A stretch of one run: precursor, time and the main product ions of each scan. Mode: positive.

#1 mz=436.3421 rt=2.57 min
(100.077, 93),(110.958, 35),(132.958, 41),(149.023, 999),(150.029, 164),(167.036, 187),(294.982, 43),(331.911, 46)

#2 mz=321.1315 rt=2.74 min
(92.117, 36),(125.097, 40),(130.086, 38),(170.003, 39),(321.131, 999)

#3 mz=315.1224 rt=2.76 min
(105.034, 201),(133.066, 41),(138.091, 476),(139.097, 35),(149.060, 999),(150.065, 127),(156.104, 33)

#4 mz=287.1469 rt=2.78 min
(90.977, 346),(124.088, 129),(155.069, 65),(166.099, 73),(183.064, 68),(197.081, 128),(237.911, 129),(245.069, 241),(255.124, 171),(287.147, 999)

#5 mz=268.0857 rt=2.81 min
(105.035, 67),(138.091, 488),(156.103, 48),(171.034, 53),(227.059, 458),(245.046, 46),(245.070, 999),(246.072, 103),(263.080, 528),(264.088, 77)

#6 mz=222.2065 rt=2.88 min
(107.086, 210),(113.965, 412),(119.051, 363),(141.960, 340),(155.977, 958),(156.985, 307),(159.969, 435),(176.983, 273),(177.959, 613),(200.972, 999)

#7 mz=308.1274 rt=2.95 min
(84.082, 87),(84.961, 188),(138.128, 287),(240.094, 123),(258.101, 999),(259.109, 117),(267.101, 533),(276.112, 237),(285.112, 713),(286.119, 57)

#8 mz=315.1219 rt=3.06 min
(105.035, 190),(149.060, 999),(150.063, 130)

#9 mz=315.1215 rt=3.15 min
(105.035, 175),(141.093, 36),(149.060, 999),(150.063, 124)

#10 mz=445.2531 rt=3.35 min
(100.077, 115),(107.087, 121),(125.098, 792),(133.067, 279),(149.061, 85),(156.140, 280),(274.168, 290),(355.398, 71),(398.259, 89),(445.254, 999)

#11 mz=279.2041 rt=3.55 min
(81.071, 37),(84.961, 41),(90.978, 34),(99.045, 38),(101.061, 47),(123.081, 85),(133.066, 30),(149.025, 457),(191.144, 46),(279.204, 999)

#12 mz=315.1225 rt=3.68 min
(105.034, 212),(133.066, 34),(149.060, 999),(150.063, 115),(212.204, 31),(225.047, 184),(243.054, 137),(253.042, 50),(271.054, 47)

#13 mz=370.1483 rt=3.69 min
(123.043, 66),(124.088, 269),(135.043, 67),(155.031, 597),(191.104, 537),(238.083, 74),(238.105, 999),(239.110, 60),(323.147, 296),(370.147, 269)

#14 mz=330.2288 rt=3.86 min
(83.050, 35),(105.035, 40),(113.061, 35),(123.119, 130),(124.089, 131),(149.060, 999),(165.116, 117),(195.140, 41),(207.127, 130),(297.172, 36)

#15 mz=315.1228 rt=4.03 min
(105.034, 208),(149.060, 999),(150.063, 127),(158.154, 314),(232.931, 36)

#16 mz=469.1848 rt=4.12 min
(81.071, 87),(100.076, 999),(102.093, 90),(123.118, 86),(126.972, 66),(133.066, 104),(182.155, 65),(319.120, 82),(451.179, 229),(469.183, 970)

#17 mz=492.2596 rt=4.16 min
(89.061, 50),(106.079, 112),(119.086, 999),(120.090, 134),(133.066, 68),(133.087, 52),(135.082, 181),(151.076, 289),(167.072, 177),(447.210, 54)

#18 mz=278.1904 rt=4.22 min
(84.082, 197),(91.056, 670),(105.072, 615),(117.072, 567),(149.026, 192),(155.088, 179),(191.089, 308),(205.105, 157),(233.137, 999),(234.140, 260)

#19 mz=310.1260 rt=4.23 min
(81.071, 157),(123.118, 579),(124.122, 68),(141.016, 999),(155.133, 117),(263.100, 40),(263.125, 772),(264.128, 150),(265.108, 56),(310.126, 427)

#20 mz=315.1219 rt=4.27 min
(105.035, 182),(149.060, 999),(150.065, 104)

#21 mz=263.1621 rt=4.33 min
(95.086, 58),(107.087, 55),(113.062, 54),(123.082, 69),(123.118, 89),(133.066, 113),(179.107, 66),(199.066, 62),(219.176, 57),(263.166, 999)

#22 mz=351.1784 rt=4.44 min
(81.071, 173),(123.118, 211),(183.029, 335),(184.136, 189),(202.110, 183),(230.140, 539),(305.141, 281),(319.151, 749),(322.181, 188),(351.177, 999)

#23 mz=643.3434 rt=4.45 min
(81.071, 124),(84.082, 60),(102.093, 60),(123.119, 358),(159.065, 234),(216.123, 999),(217.127, 67),(260.116, 183),(429.222, 281),(643.342, 389)

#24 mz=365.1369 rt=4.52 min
(90.978, 617),(95.031, 444),(123.082, 437),(206.931, 999),(214.197, 514),(224.942, 677),(268.728, 481),(306.194, 696),(322.394, 431),(331.725, 461)

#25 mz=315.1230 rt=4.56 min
(105.035, 169),(149.060, 999),(150.063, 128)

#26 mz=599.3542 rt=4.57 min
(81.071, 183),(123.117, 415),(129.056, 136),(173.081, 212),(202.108, 212),(230.138, 999),(231.144, 72),(324.222, 134),(371.217, 296),(599.355, 462)

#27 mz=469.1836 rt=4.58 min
(133.065, 924),(134.070, 88),(171.140, 389),(298.958, 42),(308.837, 42),(319.116, 426),(344.690, 41),(410.348, 40),(465.180, 42),(469.183, 999)

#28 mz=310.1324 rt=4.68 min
(123.082, 188),(189.115, 124),(209.117, 360),(236.130, 110),(237.112, 393),(243.127, 298),(261.140, 118),(269.111, 176),(287.116, 999),(288.124, 194)

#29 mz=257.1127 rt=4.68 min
(83.086, 23),(85.103, 26),(95.086, 36),(107.087, 22),(113.061, 31),(123.082, 31),(133.066, 65),(144.067, 35),(227.114, 21),(257.113, 999)

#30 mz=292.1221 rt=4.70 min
(153.056, 130),(181.049, 338),(209.117, 394),(219.105, 85),(237.116, 999),(243.127, 280),(261.140, 117),(269.108, 112),(287.116, 986),(288.122, 147)

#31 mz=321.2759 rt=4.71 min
(209.151, 999),(210.157, 109),(236.180, 93),(237.182, 34),(305.215, 30),(321.276, 709)

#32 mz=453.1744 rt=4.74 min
(77.971, 131),(123.118, 271),(133.066, 166),(320.916, 178),(393.248, 172),(413.275, 999),(448.712, 160)

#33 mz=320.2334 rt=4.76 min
(209.151, 453),(219.151, 53),(236.154, 63),(236.175, 999),(237.178, 201),(320.233, 223)

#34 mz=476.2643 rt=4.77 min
(133.065, 999),(134.068, 101),(279.127, 61),(297.134, 169),(298.138, 38)

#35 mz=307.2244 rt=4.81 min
(107.087, 69),(109.102, 39),(111.045, 39),(124.088, 52),(231.141, 53),(249.182, 999),(250.189, 148),(285.141, 42),(291.164, 51),(291.198, 50)

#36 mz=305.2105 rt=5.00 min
(95.087, 166),(109.103, 146),(217.161, 78),(231.142, 146),(259.210, 370),(260.211, 79),(268.300, 999),(269.308, 256),(287.200, 475),(288.207, 75)

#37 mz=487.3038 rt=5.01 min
(81.071, 73),(84.046, 94),(86.061, 63),(100.077, 68),(107.087, 58),(119.087, 87),(123.118, 276),(142.123, 999),(143.128, 64),(174.151, 264)

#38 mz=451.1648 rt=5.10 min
(113.061, 970),(154.052, 687),(255.186, 689),(385.135, 999)

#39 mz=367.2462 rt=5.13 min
(86.098, 83),(95.087, 30),(123.119, 41),(171.140, 29),(199.171, 35),(200.175, 29),(321.240, 622),(322.243, 186),(327.197, 83),(367.245, 999)

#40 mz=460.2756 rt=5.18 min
(107.087, 49),(118.050, 32),(119.086, 999),(120.089, 119),(133.065, 132),(135.080, 190),(281.139, 34),(415.211, 35)

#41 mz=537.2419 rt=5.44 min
(123.118, 101),(199.021, 999),(321.130, 921),(322.134, 176),(368.131, 646),(369.135, 129),(443.240, 179),(490.241, 422),(491.245, 108),(537.242, 633)

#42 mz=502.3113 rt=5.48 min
(85.103, 215),(89.061, 999),(121.067, 503),(133.088, 721),(165.094, 376),(247.210, 229),(291.232, 330),(335.147, 215),(359.206, 537),(485.347, 304)

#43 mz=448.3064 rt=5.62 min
(145.067, 349),(201.127, 999),(202.131, 178),(257.194, 164),(273.148, 198),(301.143, 220),(319.154, 585),(320.157, 146),(375.216, 640),(376.220, 205)

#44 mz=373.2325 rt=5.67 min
(81.071, 46),(90.977, 595),(123.118, 43),(201.130, 33),(327.191, 61),(327.227, 999),(328.230, 235),(329.248, 49),(373.238, 188)

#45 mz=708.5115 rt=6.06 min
(383.140, 273),(439.203, 554),(495.265, 999),(496.269, 389),(551.328, 451),(552.332, 222),(607.391, 479),(608.394, 262),(663.453, 383),(664.457, 234)

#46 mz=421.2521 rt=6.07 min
(335.166, 166),(337.182, 185),(339.204, 149),(355.193, 152),(357.208, 999),(358.212, 300),(359.210, 243),(375.218, 463),(376.222, 136),(377.221, 179)

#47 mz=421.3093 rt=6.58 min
(171.139, 6),(309.185, 57),(310.190, 12),(357.214, 8),(365.247, 177),(366.251, 62),(421.310, 999)

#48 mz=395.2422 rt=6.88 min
(112.088, 48),(189.008, 36),(303.234, 172),(349.235, 380),(350.241, 54),(395.241, 999)

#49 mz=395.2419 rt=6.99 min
(85.066, 31),(87.093, 31),(90.978, 39),(95.087, 35),(206.121, 56),(303.232, 87),(309.157, 30),(349.234, 397),(350.242, 67),(395.240, 999)

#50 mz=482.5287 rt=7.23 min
(83.087, 18),(85.077, 28),(85.103, 31),(87.093, 20),(254.288, 106),(323.224, 23),(389.325, 27),(464.521, 49),(465.527, 23),(482.529, 999)

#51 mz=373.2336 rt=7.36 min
(82.925, 45),(90.977, 839),(99.047, 52),(163.159, 49),(241.809, 46),(245.135, 47),(327.227, 999),(328.230, 331)

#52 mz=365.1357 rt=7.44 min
(90.978, 30),(127.909, 26),(129.117, 31),(134.073, 28),(184.890, 59),(303.235, 41),(365.135, 999)

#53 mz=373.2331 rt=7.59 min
(90.977, 632),(149.180, 33),(327.227, 999),(328.199, 31),(328.235, 165),(373.237, 228)

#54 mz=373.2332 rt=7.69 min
(90.977, 668),(327.193, 92),(327.227, 999),(328.236, 250),(373.236, 224)

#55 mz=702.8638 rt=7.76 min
(90.977, 383),(158.964, 473),(226.951, 999),(227.955, 42),(294.938, 64),(362.926, 219),(430.913, 64)

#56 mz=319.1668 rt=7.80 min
(90.978, 36),(149.073, 25),(184.889, 322),(234.864, 28),(252.879, 28),(256.849, 32),(274.854, 106),(278.145, 27),(280.074, 24),(319.166, 999)

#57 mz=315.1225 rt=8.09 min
(84.961, 43),(105.035, 185),(149.060, 999),(150.065, 108)

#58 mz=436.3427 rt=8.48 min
(149.023, 999),(150.029, 104),(167.036, 173),(262.298, 32)

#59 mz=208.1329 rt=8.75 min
(84.960, 269),(107.050, 153),(149.060, 999),(177.057, 379),(184.970, 325),(185.930, 220),(191.073, 167),(192.105, 185),(203.938, 567),(208.136, 796)

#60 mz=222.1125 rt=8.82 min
(113.965, 220),(119.049, 260),(141.960, 198),(155.975, 999),(156.985, 278),(159.971, 198),(174.995, 191),(177.957, 739),(200.973, 794),(222.116, 611)

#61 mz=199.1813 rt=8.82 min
(88.970, 209),(128.951, 999),(135.947, 339),(140.047, 349),(146.961, 677),(153.956, 264),(155.975, 243),(158.964, 389),(194.943, 290),(199.181, 300)

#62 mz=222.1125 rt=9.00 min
(113.964, 256),(119.050, 263),(155.977, 920),(156.982, 389),(159.971, 190),(174.995, 186),(177.959, 612),(178.125, 351),(200.972, 999),(222.116, 726)

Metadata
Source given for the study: Bike
Instrument: Q Exactive
Preparation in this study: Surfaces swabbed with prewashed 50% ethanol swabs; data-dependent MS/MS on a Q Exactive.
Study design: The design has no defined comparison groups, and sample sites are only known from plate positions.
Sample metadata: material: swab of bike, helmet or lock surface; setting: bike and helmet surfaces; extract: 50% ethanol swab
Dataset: Wide MS Course Human Habitat Group 1
